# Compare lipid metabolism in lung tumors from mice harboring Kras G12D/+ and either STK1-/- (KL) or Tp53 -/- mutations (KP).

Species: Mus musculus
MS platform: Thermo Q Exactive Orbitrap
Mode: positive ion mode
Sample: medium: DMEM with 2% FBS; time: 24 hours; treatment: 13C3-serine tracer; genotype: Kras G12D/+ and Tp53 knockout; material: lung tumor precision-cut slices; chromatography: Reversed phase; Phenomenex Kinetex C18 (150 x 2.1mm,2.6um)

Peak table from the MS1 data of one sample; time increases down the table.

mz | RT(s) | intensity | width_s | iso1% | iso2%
1634.437 | 889 | 7.8e5 | 9 | - | -
550.564 | 889 | 5.2e5 | 16 | - | -
735.573 | 889 | 4.4e6 | 7 | 24 | -
760.585 | 889 | 4.2e6 | 2 | 45 | -
732.554 | 889 | 4.2e6 | 2 | 39 | -
811.669 | 889 | 3.0e6 | 2 | 44 | -
786.601 | 889 | 2.9e6 | 2 | 36 | -
718.574 | 889 | 2.7e6 | 2 | 35 | -
782.569 | 889 | 2.6e6 | 17 | 44 | 20
724.527 | 889 | 2.4e6 | 2 | 46 | -
846.755 | 889 | 2.3e6 | 7 | - | -
810.601 | 889 | 2.1e6 | 2 | 36 | -
762.601 | 889 | 2.0e6 | 4 | 34 | -
920.771 | 889 | 1.8e6 | 2 | 87 | -
788.616 | 889 | 1.7e6 | 2 | - | -
720.591 | 889 | 1.6e6 | 3 | - | -
703.575 | 889 | 1.5e6 | 2 | 69 | -
768.553 | 889 | 1.5e6 | 2 | - | -
1632.431 | 889 | 1.3e6 | 15 | - | -
707.541 | 889 | 1.3e6 | 3 | - | -
646.613 | 889 | 1.2e6 | 3 | 60 | -
746.569 | 889 | 8.9e5 | 2 | - | -
752.559 | 889 | 7.6e5 | 4 | - | -
629.605 | 889 | 5.7e5 | 6 | - | -
766.574 | 889 | 5.4e5 | 10 | - | -
593.550 | 890 | 5.7e5 | 4 | - | -
524.475 | 890 | 7.8e5 | 6 | - | -
624.592 | 891 | 5.5e6 | 9 | 49 | 11
862.776 | 891 | 4.0e6 | 20 | 31 | -
881.818 | 891 | 3.6e6 | 31 | - | -
678.665 | 891 | 3.5e6 | 5 | 31 | -
607.566 | 891 | 2.8e6 | 16 | 49 | -
1627.475 | 891 | 2.6e6 | 12 | - | -
577.519 | 891 | 2.6e6 | 16 | - | -
1630.487 | 891 | 8.0e5 | 8 | - | -
940.860 | 891 | 6.8e5 | 5 | - | -
589.555 | 891 | 2.1e6 | 10 | 42 | -
954.829 | 891 | 1.8e6 | 29 | - | -
549.487 | 892 | 5.4e6 | 17 | 40 | 6
523.472 | 892 | 1.7e6 | 14 | - | -
